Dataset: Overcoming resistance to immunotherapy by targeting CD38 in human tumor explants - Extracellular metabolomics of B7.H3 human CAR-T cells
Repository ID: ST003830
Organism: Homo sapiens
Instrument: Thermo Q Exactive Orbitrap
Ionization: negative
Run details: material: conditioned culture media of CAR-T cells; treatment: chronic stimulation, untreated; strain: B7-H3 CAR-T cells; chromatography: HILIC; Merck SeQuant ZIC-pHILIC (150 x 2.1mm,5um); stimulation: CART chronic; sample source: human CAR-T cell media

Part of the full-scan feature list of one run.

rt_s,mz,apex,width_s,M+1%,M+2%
482,89.024,4.4e7,9,-,-
482,130.014,3.6e7,31,-,-
482,94.980,2.0e7,70,-,-
482,113.024,9.3e6,16,6,6
482,555.154,8.9e6,14,23,6
482,179.056,8.1e6,17,-,-
482,161.045,7.6e6,17,7,-
482,71.014,5.0e6,12,-,-
482,554.158,4.6e6,14,-,-
482,403.060,3.9e6,35,16,7
482,173.093,3.8e6,15,8,-
482,143.035,3.6e6,16,7,-
483,493.099,5.4e6,21,28,-
486,127.003,7.3e7,15,5,1
486,170.993,5.7e7,15,7,1
486,323.078,2.8e7,13,10,2
487,322.082,6.5e6,13,-,-
488,114.056,8.2e6,25,-,-
488,327.046,4.7e6,10,15,5
489,116.071,4.0e6,5,-,-
492,116.071,3.7e6,6,-,-
494,351.073,3.8e7,9,12,3
494,128.035,1.1e7,18,-,-
494,350.077,9.8e6,9,-,-
495,309.021,1.0e7,13,9,8
495,362.053,3.5e6,8,11,-
496,164.038,5.8e6,6,-,-
498,290.087,2.5e7,13,12,2
498,103.003,7.5e6,9,-,-
499,164.038,7.2e6,6,-,-
500,353.089,3.6e7,13,12,3
500,352.093,8.5e6,13,-,-
500,371.136,6.4e6,9,13,4
502,135.030,4.8e7,6,-,-
502,325.094,2.5e7,10,10,3
502,324.098,6.5e6,10,-,-
502,157.036,4.1e6,15,4,-
504,181.071,6.9e7,13,7,1
505,201.051,9.2e6,8,8,20
505,260.997,5.8e6,8,6,93
506,80.917,4.9e6,12,-,-
506,285.045,4.6e6,12,-,-
507,173.009,2.1e7,31,7,-
507,217.048,1.1e7,18,-,-
507,355.105,8.6e6,7,12,-
507,167.021,7.2e6,9,-,-
507,219.045,3.6e6,17,-,-
509,78.919,3.9e6,13,-,-
510,103.003,3.8e7,6,-,-
511,96.970,1.0e7,6,-,-
511,197.807,3.4e6,9,-,-
511,239.003,3.1e6,10,-,-
512,165.040,2.0e8,11,6,1
513,135.030,4.4e8,9,4,1
513,89.024,3.3e7,15,-,-
513,299.061,3.0e6,7,-,-
513,329.072,2.9e6,9,-,-
514,279.052,2.9e8,8,9,2
514,309.063,1.1e8,9,10,2
514,278.056,7.0e7,8,-,-
514,308.066,2.7e7,9,-,-
514,339.073,1.4e7,10,12,3
514,327.056,5.7e6,10,14,-
514,338.077,4.1e6,10,-,-
515,307.047,2.8e8,8,10,2
515,163.024,2.5e8,11,5,1
515,335.042,1.2e8,8,11,2
515,337.058,7.4e7,10,11,3
515,306.051,7.1e7,7,-,-
515,103.003,5.3e7,8,4,1
515,334.046,3.1e7,8,-,-
515,336.061,1.8e7,10,-,-
515,96.969,1.7e7,7,-,-
515,263.057,1.1e7,8,10,-
515,98.967,6.7e6,8,-,-
517,353.089,2.0e7,6,14,3
517,352.093,5.4e6,6,-,-
517,114.056,3.5e6,8,-,-
517,291.052,3.5e6,7,-,-
518,351.073,6.8e7,6,10,2
518,323.078,6.2e7,6,11,2
518,350.077,1.7e7,6,-,-
518,322.082,1.3e7,6,-,-
518,260.979,7.0e6,6,11,-
518,258.981,6.9e6,6,-,-
518,242.066,6.4e6,10,14,-
518,226.996,4.6e6,8,-,-
518,343.088,3.2e6,6,-,-
519,94.980,9.2e6,9,-,-
520,280.103,2.9e6,9,-,-
521,319.006,6.6e6,11,19,40
521,283.029,4.1e6,9,-,-
521,92.928,3.8e6,28,-,-
521,94.925,3.0e6,21,-,-
523,190.035,9.3e6,15,7,-
523,290.087,3.1e6,13,-,-
527,115.003,1.5e7,7,6,-
527,333.063,4.6e6,9,16,-
527,145.020,3.6e6,13,-,-
528,214.997,1.1e7,11,7,34
528,180.990,7.4e6,11,-,-
528,144.006,5.1e6,15,-,-
528,142.998,3.0e6,16,-,-
529,145.014,5.5e8,11,6,1
529,161.009,8.2e6,21,6,-
530,105.019,9.7e6,18,-,-
530,174.040,6.1e6,14,-,-
530,219.050,4.8e6,21,-,-
530,99.008,3.4e6,21,-,-
532,308.098,2.2e7,11,12,-
532,215.041,7.0e6,10,-,-
533,128.035,2.3e8,18,6,1
533,215.043,1.0e7,17,-,-
533,164.012,4.8e6,11,-,-
534,154.062,1.0e8,11,7,1
534,129.019,5.7e7,10,6,1
534,118.051,3.4e7,11,4,-
534,379.068,1.8e7,10,14,-
534,117.019,8.4e6,13,-,-
534,378.072,4.0e6,10,-,-
535,215.032,1.5e9,17,7,34
535,191.019,3.0e7,10,6,-
535,231.062,1.2e7,8,7,-
535,163.073,7.9e6,11,-,-
535,242.079,4.9e6,14,-,-
535,217.018,3.8e6,15,-,-
535,130.062,3.2e6,10,-,-
536,130.051,1.5e7,6,-,-
536,226.996,6.1e6,13,-,-
536,294.082,5.7e6,10,12,-
536,147.029,3.3e6,17,-,-
537,197.022,5.9e6,23,-,-
537,292.072,5.7e6,11,11,35
537,166.027,3.7e6,9,-,-
537,323.061,2.9e6,27,-,-
538,87.009,9.2e6,24,-,-
540,89.024,6.8e7,6,-,-
540,96.970,3.0e7,7,-,-
540,113.024,1.8e7,5,-,-
540,98.967,1.2e7,26,-,-
541,165.040,7.1e8,11,6,1
541,130.051,3.1e7,9,6,-
541,195.050,1.3e7,10,7,-
541,365.052,6.7e6,7,15,-
541,217.037,3.2e6,13,-,-
542,353.089,2.0e8,13,13,3
542,131.035,5.0e6,7,-,-
542,337.058,3.8e6,9,-,-
542,369.084,3.7e6,7,-,-
543,339.073,2.2e8,7,11,3
543,338.077,5.6e7,7,-,-
543,352.093,5.2e7,13,-,-
543,88.040,2.8e7,8,4,-
543,165.034,4.5e6,9,-,-
543,310.114,3.0e6,9,-,-
543,75.009,2.9e6,23,-,-
544,89.024,9.8e7,7,3,1
544,533.152,6.7e6,13,19,-
545,114.056,3.8e6,63,-,-
545,311.037,3.2e6,16,-,-
546,541.137,3.2e6,17,18,-
548,179.056,6.9e7,13,7,1
548,113.024,5.8e7,13,5,1
548,101.024,4.4e7,7,5,1
548,71.014,2.5e7,13,4,-
548,143.035,1.8e7,14,8,-
548,119.035,1.8e7,10,4,-
548,359.119,1.4e7,10,14,-
548,269.087,8.5e6,13,12,-
548,85.029,7.5e6,15,-,-
548,149.045,5.3e6,13,-,-
548,95.014,3.6e6,11,-,-
549,89.024,9.8e7,11,3,-
549,295.042,2.1e7,14,12,10
549,94.980,2.0e7,10,-,-
549,125.024,6.1e6,17,-,-
551,161.045,6.5e7,15,7,1
551,101.024,4.2e7,9,-,-
552,131.035,1.4e7,13,6,-
552,547.167,5.4e6,11,24,6
552,283.029,3.0e6,23,6,-
553,367.105,7.4e7,13,14,3
553,366.109,1.9e7,13,-,-
553,555.155,4.4e6,9,23,-
553,130.087,3.5e6,49,-,-
554,203.020,3.1e6,11,-,-
556,325.125,3.1e7,8,13,3
556,94.980,2.2e7,41,-,-
556,87.009,5.1e6,21,-,-
556,351.073,4.0e6,11,12,-
557,321.063,5.5e6,10,13,-
559,145.062,6.3e8,10,5,1
559,127.051,4.4e7,9,5,-
559,146.065,3.6e7,7,1,1
559,379.068,1.3e7,10,14,4
559,313.112,1.3e7,10,11,1
559,383.100,9.6e6,7,13,-
559,167.043,7.9e6,11,6,-
559,378.072,3.1e6,11,-,-
560,195.051,1.9e7,9,7,2
561,173.009,4.8e6,19,-,-
561,293.098,3.0e6,11,12,-
562,124.007,1.7e7,11,3,4
562,363.073,1.2e7,8,16,2
562,142.998,3.3e6,11,-,-
562,362.077,3.0e6,8,-,-
564,114.019,5.8e6,5,-,-
565,349.058,3.3e6,11,14,-
565,266.087,2.9e6,11,-,-
567,131.046,9.9e7,10,4,1
567,359.042,7.2e7,9,13,2
567,113.035,1.9e7,10,4,-
567,358.046,1.8e7,9,-,-
567,375.037,1.1e7,10,12,4
567,317.032,9.8e6,11,12,3
567,114.019,9.1e6,9,5,-
567,174.017,8.5e6,15,-,-
567,347.042,3.7e6,9,10,-
568,278.998,3.8e6,11,4,-
569,175.024,5.9e8,10,7,1
569,215.032,1.5e7,5,-,-
569,226.996,1.1e7,5,-,-
569,307.114,6.1e6,7,-,-
569,340.124,5.2e6,8,-,-
569,217.029,5.1e6,5,-,-
569,228.993,3.5e6,5,-,-
569,153.028,3.1e6,9,-,-
570,351.056,1.1e7,10,15,4
570,421.096,3.5e6,14,15,-
572,115.003,1.2e7,9,4,-
574,186.004,8.8e6,10,8,-
574,261.072,3.8e6,13,11,-
575,362.036,3.9e6,10,-,-
576,89.024,2.3e7,5,-,-
576,225.099,5.5e6,12,11,-
576,113.024,4.7e6,65,-,-
577,367.051,1.4e7,21,13,3
581,104.035,1.4e7,3,-,-
583,273.024,5.7e6,10,11,-
584,129.019,2.0e7,16,6,-
584,145.014,1.2e7,15,-,-
584,87.009,6.6e6,18,4,-
584,243.014,5.4e6,9,12,-
585,104.035,3.3e7,10,3,1
585,74.025,1.2e7,12,2,-
590,196.072,5.3e6,10,9,-
591,131.082,4.2e6,6,6,-
592,146.046,3.5e8,10,0,1
592,128.035,4.8e7,12,5,1
592,147.049,2.0e7,10,2,1
592,315.080,9.1e6,9,11,3
592,152.059,8.6e6,10,-,-
592,168.027,8.2e6,12,6,-
592,174.040,6.4e6,10,9,-
594,102.056,1.6e7,10,6,-
595,131.082,5.1e6,7,5,-
595,267.011,4.9e6,10,8,12
595,174.088,4.5e6,10,8,-
596,102.056,1.8e7,12,-,-
598,132.030,6.1e7,5,-,-
603,89.024,1.6e7,17,-,-
603,287.049,4.9e6,9,8,3
604,132.030,1.5e8,9,4,1
604,137.040,7.5e6,10,-,-
604,88.040,4.1e6,13,4,-
604,115.003,4.1e6,12,5,-
604,154.012,3.1e6,12,4,-
605,128.035,9.7e6,20,-,-
605,75.009,6.2e6,10,3,-
606,435.077,5.7e6,14,16,4
607,94.980,2.2e7,10,-,-
607,364.069,5.8e6,18,13,-
608,337.105,1.1e7,10,10,2
611,94.980,2.1e7,7,-,-
612,277.056,9.3e6,20,10,2
612,166.014,3.2e6,9,7,-
617,164.056,6.3e7,17,5,1
618,274.104,3.8e6,10,11,-
618,174.040,3.3e6,10,8,-
619,117.019,3.4e7,9,5,1
622,260.023,4.3e6,14,11,5
622,99.009,3.3e6,9,-,-
626,85.029,3.5e6,12,-,-
628,409.042,4.2e7,17,14,3
628,391.032,3.2e7,18,12,3
628,427.053,1.6e7,16,13,3
628,408.046,1.1e7,16,-,-
629,101.024,2.4e7,16,5,1
629,94.980,2.4e7,28,-,-
629,209.030,2.3e7,18,6,2
629,87.008,1.8e7,5,4,-
629,383.046,1.6e7,17,13,4
629,455.084,9.3e6,10,17,5
629,390.036,7.7e6,18,-,-
629,419.067,6.6e6,14,14,6
629,426.056,4.0e6,16,-,-
630,191.019,9.5e7,21,7,1
630,147.030,6.2e7,21,6,1
630,401.057,1.7e7,16,14,4
630,165.040,5.6e6,22,5,2
630,99.008,5.4e6,8,-,-
630,85.029,4.4e6,5,5,-
632,129.019,5.3e7,20,6,1
632,111.008,9.5e6,20,6,4
633,87.009,1.8e7,10,-,-
634,260.998,5.1e6,8,5,9
636,239.016,1.2e8,10,6,9
636,89.024,1.3e7,12,-,-
636,120.012,8.4e6,10,4,4
636,163.024,3.9e6,13,-,-
637,96.969,4.5e7,3,-,-
637,425.037,4.1e6,6,12,-
637,207.014,3.7e6,12,8,-
639,407.027,7.5e6,6,16,-
639,336.993,7.4e6,7,6,8
640,78.959,2.3e7,3,-,-
640,288.996,1.1e7,9,9,-
640,307.006,4.0e6,9,8,-
641,158.925,8.6e6,3,-,-
643,174.947,1.2e7,15,-,-
643,89.024,1.1e7,5,-,-
643,488.876,3.0e6,12,-,-
644,96.969,4.0e8,12,0,1
644,194.946,3.1e8,10,0,2
644,176.935,2.4e8,10,0,1
644,292.923,5.6e7,10,1,3
644,78.959,4.8e7,8,-,-
645,414.845,1.9e7,12,6,3
645,512.822,1.6e7,14,6,5
645,158.925,1.5e7,8,-,-
645,254.913,1.2e7,12,-,-
645,314.905,7.6e6,15,-,-
645,236.902,7.0e6,9,-,-
645,216.928,6.7e6,17,-,-
645,412.881,6.0e6,14,-,-
645,398.886,3.9e6,14,-,-
647,89.024,1.2e7,7,-,-
647,334.879,1.1e7,9,4,3
647,390.900,6.8e6,12,-,-
648,128.035,2.0e7,21,5,-
649,259.022,2.9e6,17,-,-
654,133.014,9.3e7,9,5,1
654,89.024,1.4e7,28,-,-
654,115.003,1.2e7,9,3,-
654,275.021,5.9e6,6,10,-
654,319.011,4.6e6,8,9,-
654,177.004,3.3e6,15,7,-
654,277.032,3.1e6,13,7,-
655,105.019,1.5e7,17,4,-
656,179.056,1.1e8,12,6,1
656,113.024,3.1e6,35,-,-
657,365.053,5.8e6,7,12,-
664,173.104,7.1e6,13,7,-
664,433.133,6.8e6,12,13,4
665,335.157,4.8e7,13,13,2
665,245.125,8.7e6,13,10,-
667,128.035,9.4e6,5,-,-
667,393.011,3.8e6,14,13,4
667,272.040,3.0e6,15,13,-
669,136.033,8.3e6,6,-,-
672,135.030,2.4e8,22,4,1
672,423.022,2.4e8,14,13,4
672,422.025,5.6e7,14,-,-
672,207.014,5.3e7,18,7,2
672,128.035,8.6e6,10,-,-
675,94.980,1.8e7,31,-,-
682,89.024,1.0e7,10,-,-
686,89.024,8.8e6,6,-,-
686,259.022,5.3e6,12,7,-
688,428.084,2.9e6,10,13,8
689,205.035,3.7e6,10,8,-
692,260.040,3.1e6,11,11,-
694,440.132,3.6e6,12,21,3
694,455.084,2.9e6,12,16,5
699,89.024,8.6e6,26,-,-
699,118.998,8.6e6,11,4,1
705,94.980,1.6e7,5,-,-
709,94.980,1.7e7,11,-,-
709,307.151,3.2e6,25,-,-
711,313.003,6.2e6,9,6,3
712,165.040,9.0e6,11,5,1
712,199.969,8.1e6,11,3,8
712,209.030,5.0e6,11,6,1
712,88.988,3.7e6,4,-,-
716,88.988,9.5e7,7,1,-
721,88.988,9.5e7,7,2,1
721,288.949,1.2e7,13,-,-
721,210.972,9.6e6,12,2,3
721,220.939,7.2e6,8,4,3
721,270.938,3.5e6,15,-,-
722,101.024,6.6e6,15,-,-
722,128.035,4.5e6,9,-,-
725,88.988,5.6e7,5,-,-
726,96.960,2.7e7,4,-,-
730,174.937,4.3e6,11,-,-
730,118.942,2.9e6,7,-,-
731,194.927,7.1e7,11,0,9
731,216.909,9.5e6,15,-,-
731,128.035,5.0e6,5,-,-
732,96.960,1.4e8,11,0,7
